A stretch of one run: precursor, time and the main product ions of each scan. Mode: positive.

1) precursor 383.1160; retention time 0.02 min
[267.2253:0.17]
[270.3126:0.23]
[282.2297:0.21]
[299.2347:0.18]
[300.2061:0.21]
[309.0423:0.17]
[322.8955:0.21]
[325.1672:0.19]
[327.0477:1.00]
[336.3187:0.24]
[337.3164:0.28]
[339.1766:0.31]
[347.2931:0.16]
[350.3098:0.23]
[355.2342:0.30]
[364.2971:0.97]
[365.1410:0.96]
[366.2157:0.24]

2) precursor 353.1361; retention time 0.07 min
[194.0658:0.08]
[250.8641:0.06]
[263.0115:0.06]
[270.2422:0.19]
[271.1868:0.07]
[272.2512:0.07]
[279.0759:0.06]
[281.2543:0.10]
[282.1434:1.00]
[283.1217:0.24]
[296.0924:0.12]
[307.1813:0.15]
[317.2704:0.06]
[321.0995:0.09]
[334.3163:0.36]
[335.1667:0.71]
[336.1542:0.17]
[344.3005:0.08]

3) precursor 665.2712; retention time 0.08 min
[335.1884:0.09]
[352.9044:0.14]
[393.2070:0.09]
[395.0777:0.10]
[409.2260:0.15]
[453.0370:0.08]
[483.1832:0.12]
[552.2764:0.20]
[559.1749:1.00]
[560.2076:0.19]
[571.3019:0.10]
[604.8864:0.09]
[607.2366:0.17]
[608.2399:0.54]
[609.2517:0.30]
[646.2340:0.16]
[647.2737:0.29]
[648.2025:0.08]

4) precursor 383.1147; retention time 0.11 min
[203.0148:0.17]
[251.1351:0.12]
[268.2082:0.15]
[270.2043:0.32]
[311.1291:0.12]
[321.1932:0.12]
[323.1415:0.16]
[327.0212:1.00]
[336.2219:0.25]
[337.1232:0.26]
[339.1707:0.23]
[350.3292:0.20]
[351.1903:0.21]
[355.2670:0.18]
[364.4469:0.53]
[365.2161:0.75]
[366.2723:0.22]
[374.2217:0.18]

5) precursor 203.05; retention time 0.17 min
[70.0880:0.03]
[85.9357:0.35]
[94.9512:0.04]
[112.8996:0.26]
[115.9952:0.08]
[128.9707:0.06]
[132.0031:0.19]
[133.1176:0.06]
[142.9560:0.60]
[143.9874:0.04]
[146.9414:0.05]
[156.9833:0.24]
[158.9906:0.05]
[161.0819:0.17]
[167.1509:0.03]
[171.1122:0.05]
[175.0338:0.12]
[185.0442:1.00]

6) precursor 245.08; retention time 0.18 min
[84.9676:0.08]
[85.9923:0.68]
[120.0230:0.04]
[132.0387:0.06]
[147.0201:0.04]
[162.9837:0.03]
[171.0644:0.08]
[181.0343:0.04]
[185.1124:0.10]
[189.0241:0.04]
[199.1547:0.17]
[201.1473:0.06]
[203.0365:0.03]
[217.0228:0.17]
[226.1922:1.00]
[227.0939:0.64]
[228.1824:0.11]
[236.1293:0.09]

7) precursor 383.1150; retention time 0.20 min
[127.9577:0.72]
[133.0056:0.15]
[145.0414:0.21]
[163.0184:0.74]
[203.1284:0.13]
[211.1404:0.14]
[234.1010:1.00]
[251.0322:0.14]
[270.1505:0.13]
[271.1322:0.13]
[323.1151:0.15]
[326.0896:0.19]
[328.2071:0.16]
[338.1756:0.25]
[340.2665:0.15]
[351.2265:0.17]
[365.2245:0.49]
[366.1538:0.90]

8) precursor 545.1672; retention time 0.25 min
[163.0744:0.16]
[196.1928:0.11]
[212.1191:0.16]
[214.2664:0.49]
[256.2231:0.17]
[304.3123:0.08]
[341.3705:0.07]
[358.2230:0.09]
[362.3965:0.07]
[376.1831:0.94]
[377.2508:0.07]
[382.1051:0.08]
[425.3299:0.09]
[429.2910:0.10]
[498.2101:0.12]
[500.2419:0.09]
[526.2311:1.00]
[527.2204:0.38]

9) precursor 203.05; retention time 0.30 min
[85.9357:0.39]
[107.0780:0.05]
[112.8862:0.08]
[115.9603:0.09]
[116.9842:0.03]
[119.0521:0.03]
[128.9308:0.06]
[129.9687:0.03]
[132.0691:0.19]
[143.0087:0.52]
[154.9290:0.03]
[157.0730:0.29]
[158.9608:0.03]
[161.0627:0.16]
[167.0755:0.04]
[171.1033:0.12]
[175.0692:0.16]
[185.0960:1.00]

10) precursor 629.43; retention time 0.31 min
[482.2322:0.06]
[507.1841:0.08]
[509.1631:0.11]
[513.2960:0.08]
[538.2653:0.09]
[568.4849:0.06]
[569.1179:0.11]
[570.1183:0.07]
[572.1976:0.07]
[582.2685:0.07]
[584.3162:0.13]
[585.2422:0.10]
[592.1816:0.21]
[593.1160:0.12]
[596.2504:0.06]
[610.4037:1.00]
[611.3039:0.41]
[612.2844:0.11]

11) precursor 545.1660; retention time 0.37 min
[196.0386:0.09]
[212.2174:0.07]
[214.2600:0.34]
[270.2290:0.07]
[304.2850:0.10]
[376.1976:0.57]
[425.2086:0.13]
[429.2621:0.09]
[470.2762:0.07]
[471.3058:0.07]
[472.3858:0.19]
[484.4940:0.08]
[485.1922:0.14]
[498.5808:0.06]
[500.2905:0.15]
[508.5768:0.08]
[526.2702:1.00]
[527.3517:0.24]

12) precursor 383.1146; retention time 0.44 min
[127.9417:0.58]
[145.0048:0.18]
[163.0309:0.61]
[211.0315:0.11]
[234.1146:0.79]
[270.2513:0.11]
[271.2588:0.16]
[321.3139:0.11]
[326.2718:0.18]
[328.1226:0.31]
[338.1824:0.14]
[340.1194:0.19]
[347.3232:0.12]
[348.2048:0.11]
[351.2481:0.23]
[365.2389:0.64]
[366.2444:1.00]
[374.6514:0.18]

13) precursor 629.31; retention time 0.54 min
[507.1462:0.12]
[509.0543:0.25]
[515.2623:0.13]
[568.2122:0.13]
[569.0226:0.21]
[570.2657:0.12]
[572.2657:0.13]
[583.2947:0.14]
[584.3673:0.22]
[585.2897:0.15]
[592.3456:0.17]
[593.1114:0.13]
[598.4521:0.14]
[609.7651:0.20]
[610.4100:1.00]
[611.3282:0.49]
[612.3178:0.16]
[619.5150:0.14]

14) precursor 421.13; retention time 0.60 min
[146.8324:0.15]
[203.0048:0.06]
[220.9991:0.05]
[293.1374:0.05]
[294.1057:0.07]
[295.1210:0.04]
[321.1133:1.00]
[347.1169:0.09]
[374.3637:0.04]
[375.2374:0.06]
[376.2097:0.04]
[377.2339:0.07]
[384.0929:0.10]
[385.1837:0.05]
[389.2620:0.06]
[402.1855:0.18]
[403.1782:0.23]
[404.1299:0.07]

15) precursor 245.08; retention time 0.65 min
[120.0357:0.05]
[132.0723:0.04]
[144.0766:0.04]
[147.0273:0.03]
[167.0865:0.02]
[170.9711:0.10]
[175.2169:0.04]
[182.9573:0.03]
[185.1259:0.05]
[199.1423:0.18]
[217.1297:0.27]
[226.1910:1.00]
[227.1182:0.53]
[228.1674:0.09]
[236.1528:0.07]

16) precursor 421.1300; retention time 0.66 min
[146.8418:0.15]
[202.9603:0.07]
[221.1002:0.05]
[263.1148:0.04]
[294.0979:0.06]
[295.1284:0.04]
[321.1099:1.00]
[347.1534:0.07]
[374.4052:0.05]
[375.2361:0.06]
[377.1663:0.06]
[384.2188:0.06]
[385.1579:0.04]
[389.2091:0.05]
[402.1996:0.15]
[403.1642:0.20]
[404.1778:0.08]
[411.9467:0.04]

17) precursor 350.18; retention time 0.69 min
[192.0689:0.14]
[194.1123:0.23]
[207.1318:0.26]
[210.0074:0.63]
[230.1379:0.22]
[236.2054:0.14]
[238.1669:0.15]
[282.3124:0.20]
[288.1321:0.17]
[290.1214:0.14]
[303.2173:0.17]
[304.1950:1.00]
[305.1045:0.18]
[306.1637:0.14]
[314.0472:0.15]
[322.1684:0.18]
[331.2728:0.55]
[332.1758:0.97]

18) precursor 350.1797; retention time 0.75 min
[192.0662:0.25]
[194.1510:0.15]
[207.0339:0.22]
[210.0182:0.88]
[230.0838:0.22]
[236.1491:0.21]
[282.2311:0.16]
[288.1258:0.16]
[303.1818:0.21]
[304.2095:0.93]
[305.1732:0.15]
[306.0837:0.17]
[318.2534:0.13]
[322.1861:0.21]
[331.1517:0.53]
[332.0785:1.00]
[333.1442:0.15]
[341.3636:0.13]

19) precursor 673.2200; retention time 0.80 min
[347.2463:0.30]
[348.0922:0.24]
[509.1282:0.41]
[510.1493:1.00]
[511.1297:0.25]
[553.0513:0.10]
[582.4226:0.10]
[599.5808:0.10]
[612.2319:0.17]
[612.9583:0.25]
[614.1753:0.14]
[615.2550:0.09]
[626.3052:0.13]
[628.1396:0.10]
[640.5210:0.11]
[641.7125:0.09]
[654.3419:0.84]
[655.2681:0.44]

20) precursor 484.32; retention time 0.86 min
[254.2414:0.26]
[270.1731:0.19]
[329.0869:0.27]
[343.1748:0.48]
[353.1855:0.22]
[365.0832:0.16]
[366.1820:0.18]
[385.1375:0.39]
[412.2314:0.18]
[425.1862:0.23]
[427.2946:0.22]
[438.7118:0.24]
[449.1552:0.17]
[451.3941:0.26]
[454.2141:0.20]
[465.4653:0.48]
[466.2886:1.00]
[467.2324:0.57]

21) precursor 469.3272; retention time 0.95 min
[170.8743:0.06]
[189.0056:0.12]
[329.1419:1.00]
[330.1862:0.20]

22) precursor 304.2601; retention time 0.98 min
[101.9556:0.07]
[115.9282:0.11]
[116.9082:0.05]
[118.0341:0.05]
[122.0455:0.23]
[160.0707:0.04]
[205.0310:0.15]
[212.2188:0.16]
[229.0044:0.03]
[244.1614:0.03]
[245.1867:0.10]
[256.2245:1.00]
[267.1996:0.05]
[268.2626:0.05]
[276.0004:0.03]
[285.1647:0.11]
[286.2003:0.38]
[287.2086:0.18]

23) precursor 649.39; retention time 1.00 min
[405.2470:0.20]
[406.1729:0.21]
[524.6027:0.21]
[528.2938:0.32]
[531.1031:0.24]
[546.4143:0.29]
[571.2026:0.22]
[575.3368:0.15]
[589.2511:0.17]
[591.1768:0.16]
[603.5230:0.14]
[604.3398:0.25]
[605.3043:0.19]
[612.4576:0.16]
[616.2515:0.33]
[630.3085:1.00]
[631.2992:0.85]
[632.1806:0.23]

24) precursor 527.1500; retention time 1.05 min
[185.0073:0.03]
[203.1067:0.03]
[305.1712:0.03]
[347.0603:1.00]
[365.1705:0.96]
[407.1929:0.02]
[467.1102:0.58]
[508.4810:0.03]
[509.1121:0.28]

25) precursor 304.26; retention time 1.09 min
[101.9347:0.06]
[115.9957:0.12]
[117.0496:0.09]
[121.9379:0.33]
[160.0555:0.03]
[205.1079:0.14]
[212.1627:0.16]
[230.1565:0.04]
[242.2172:0.05]
[244.1353:0.04]
[245.0318:0.10]
[256.2029:1.00]
[267.2411:0.06]
[268.2782:0.05]
[276.0924:0.04]
[285.2159:0.10]
[286.2162:0.43]
[287.1709:0.17]

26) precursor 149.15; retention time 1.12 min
[92.9832:0.04]
[104.9322:0.14]
[107.0026:0.04]
[120.8518:1.00]
[130.9865:0.16]
[133.0084:0.08]

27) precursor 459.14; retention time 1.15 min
[158.0450:0.05]
[309.0603:0.03]
[327.2008:0.06]
[353.1183:0.03]
[380.2786:0.04]
[381.2694:0.23]
[382.3040:0.03]
[398.3155:0.16]
[399.2858:1.00]
[400.3058:0.14]
[414.2114:0.04]
[415.1616:0.04]
[423.1839:0.04]
[440.2168:0.26]
[441.1724:0.33]
[442.2590:0.06]
[449.4861:0.06]
[450.4226:0.03]

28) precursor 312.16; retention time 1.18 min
[212.2587:0.13]
[232.0787:0.12]
[252.2376:0.14]
[253.0358:0.25]
[255.0778:0.14]
[266.2392:0.33]
[267.3101:0.21]
[268.1189:0.29]
[275.3221:0.16]
[277.2394:0.12]
[279.2373:0.14]
[280.2863:0.69]
[282.2773:0.19]
[284.1182:0.25]
[285.0851:0.15]
[294.1152:1.00]
[295.0222:0.34]
[303.8310:0.23]

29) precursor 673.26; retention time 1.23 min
[347.0467:0.29]
[348.2181:0.13]
[507.0228:0.10]
[509.0623:0.34]
[510.1530:0.78]
[511.2119:0.28]
[612.5930:0.18]
[626.2919:0.12]
[627.3904:0.11]
[628.3158:0.31]
[629.3503:0.18]
[636.3082:0.15]
[637.3154:0.12]
[640.3149:0.25]
[641.4478:0.15]
[654.3370:1.00]
[655.3165:0.76]
[656.2269:0.14]

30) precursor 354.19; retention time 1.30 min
[173.9690:0.54]
[224.9806:0.12]
[241.0789:0.12]
[272.3344:0.18]
[279.1086:0.11]
[280.0944:0.14]
[282.1577:0.20]
[283.1131:0.61]
[307.1501:0.19]
[308.1168:0.18]
[309.1694:0.16]
[310.1268:0.18]
[321.1895:0.15]
[325.1987:0.12]
[335.1495:0.56]
[336.1181:1.00]
[337.1002:0.18]
[345.2953:0.17]

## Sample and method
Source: Ralstonia solanacearum
Mass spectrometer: LTQ FT
Strain: K60-1
Extract: butanol
Treatment: monoculture (grown alone)
Study: Peanut Pathogen Interactions
Keywords: Peanuts, Interactions
